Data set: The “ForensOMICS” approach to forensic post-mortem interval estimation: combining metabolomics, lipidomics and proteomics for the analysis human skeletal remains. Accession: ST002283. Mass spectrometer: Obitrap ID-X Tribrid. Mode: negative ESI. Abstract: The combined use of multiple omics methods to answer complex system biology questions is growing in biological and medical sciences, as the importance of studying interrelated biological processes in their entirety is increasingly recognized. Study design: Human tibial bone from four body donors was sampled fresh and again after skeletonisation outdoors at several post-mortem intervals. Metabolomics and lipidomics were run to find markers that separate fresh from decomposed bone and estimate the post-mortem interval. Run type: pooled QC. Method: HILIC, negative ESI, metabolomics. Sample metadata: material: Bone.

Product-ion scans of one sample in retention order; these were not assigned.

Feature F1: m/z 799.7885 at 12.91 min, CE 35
strong (>30%): 117.099 118.858 144.005 207.825 255.782 394.279 643.702 799.790

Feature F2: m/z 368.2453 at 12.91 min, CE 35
strong (>30%): 104.857 123.144 259.979 296.097 314.178 317.254 323.947 324.092

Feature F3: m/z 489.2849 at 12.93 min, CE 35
strong (>30%): 68.995 98.985 112.985 181.917 212.855 236.909 461.495

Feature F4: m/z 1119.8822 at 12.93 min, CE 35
strong (>30%): 941.781
medium (5-30%): 111.916 124.862 196.794 200.252 248.162 326.266 568.582 1025.305

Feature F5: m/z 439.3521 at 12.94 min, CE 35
strong (>30%): 166.923 174.956
medium (5-30%): 81.089 216.117 221.007 223.794 234.910 235.868 237.938 238.784 302.897 365.420 374.365 391.999

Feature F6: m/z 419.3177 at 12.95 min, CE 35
strong (>30%): 89.024 148.039 148.949 319.983 339.180 357.282 373.824
medium (5-30%): 125.152 283.151 305.372 314.879

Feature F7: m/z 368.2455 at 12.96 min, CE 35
strong (>30%): 72.013 224.077 296.096 324.092
medium (5-30%): 90.078 106.991

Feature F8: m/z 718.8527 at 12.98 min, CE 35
strong (>30%): 174.956 242.943 310.931 378.919
medium (5-30%): 149.142 157.071 165.119 184.910 193.107 216.087 236.833 312.806 318.376 681.099

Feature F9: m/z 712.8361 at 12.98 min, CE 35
strong (>30%): 174.956 304.915
medium (5-30%): 212.109 243.942 341.838 348.738 372.901 440.889 496.454

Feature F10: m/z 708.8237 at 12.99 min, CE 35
strong (>30%): 162.053 164.928 166.907 174.956 175.918 289.913 344.055 361.734 368.889 380.162 381.700 424.068 424.667 469.709 553.128
medium (5-30%): 121.139

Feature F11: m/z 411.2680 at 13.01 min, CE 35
strong (>30%): 78.918 100.100 122.086 196.970 197.179 349.316 377.105

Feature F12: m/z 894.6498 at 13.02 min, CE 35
strong (>30%): 107.012 117.157 162.146 185.023 286.180 315.302 324.762 607.549

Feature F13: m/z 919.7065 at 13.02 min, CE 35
strong (>30%): 742.607 874.703
medium (5-30%): 741.604

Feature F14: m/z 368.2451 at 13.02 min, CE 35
strong (>30%): 84.891 93.128 98.952 224.076 296.097 324.092 334.955
medium (5-30%): 105.093

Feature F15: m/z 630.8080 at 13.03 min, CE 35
strong (>30%): 109.073 130.919 164.927 174.955 275.314 298.310

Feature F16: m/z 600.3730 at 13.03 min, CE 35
strong (>30%): 102.962 109.057 111.987 191.945 448.939 464.275 554.369

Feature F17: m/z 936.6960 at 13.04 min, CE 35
strong (>30%): 107.994 112.080 122.141 140.060 203.883 377.408 378.912 526.492 602.142 695.784

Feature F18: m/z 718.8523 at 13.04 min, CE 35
strong (>30%): 174.956 242.943 310.930 378.919
medium (5-30%): 93.916 123.012 123.132 229.873 297.269 308.177 323.796 521.818 532.413 629.267

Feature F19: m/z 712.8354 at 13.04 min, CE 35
strong (>30%): 174.956 304.915
medium (5-30%): 90.099 112.986 143.058 164.806 261.977 356.681 440.889 523.920

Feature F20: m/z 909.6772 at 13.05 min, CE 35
strong (>30%): 100.104 134.041 141.066 158.952 161.024 163.800 228.744 258.980 808.319 861.629

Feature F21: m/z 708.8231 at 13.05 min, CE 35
strong (>30%): 106.854 121.888 164.927 174.956 266.940 269.753 307.940 310.789 367.321 368.890 399.968 443.543 465.788 484.381 691.610 700.886

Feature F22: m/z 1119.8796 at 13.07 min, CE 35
strong (>30%): 941.780
medium (5-30%): 126.047 139.915 148.171 186.050 289.695 373.042 384.210 516.989 653.286 737.842 809.571 822.016
weak (<5%): 112.060

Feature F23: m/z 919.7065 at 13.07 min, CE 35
strong (>30%): 742.607 874.703
medium (5-30%): 741.604

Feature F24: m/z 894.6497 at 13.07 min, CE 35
strong (>30%): 107.126 127.066 134.175 135.065 144.002 235.974 432.983 439.158 537.540 551.585 552.598 863.089

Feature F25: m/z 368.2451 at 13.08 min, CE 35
strong (>30%): 209.066 224.076 296.098 324.091
medium (5-30%): 325.904 336.288 356.365

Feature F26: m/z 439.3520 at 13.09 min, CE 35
strong (>30%): 166.923 174.955 374.197
medium (5-30%): 76.073 229.233 302.896

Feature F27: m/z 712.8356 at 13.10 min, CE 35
strong (>30%): 174.956 304.914
medium (5-30%): 108.965 150.135 205.247 372.902 440.888 455.543 517.250 548.000 669.997

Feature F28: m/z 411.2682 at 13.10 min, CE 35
strong (>30%): 78.918 81.049 117.081 200.790 249.726

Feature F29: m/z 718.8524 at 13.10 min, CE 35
strong (>30%): 174.957 242.943 310.931
medium (5-30%): 153.991 245.746 255.936 378.920 397.015 431.679 438.209 465.652 532.278 575.605 591.382

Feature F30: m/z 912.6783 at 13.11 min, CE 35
strong (>30%): 866.596
medium (5-30%): 107.016 173.803 523.838 706.608
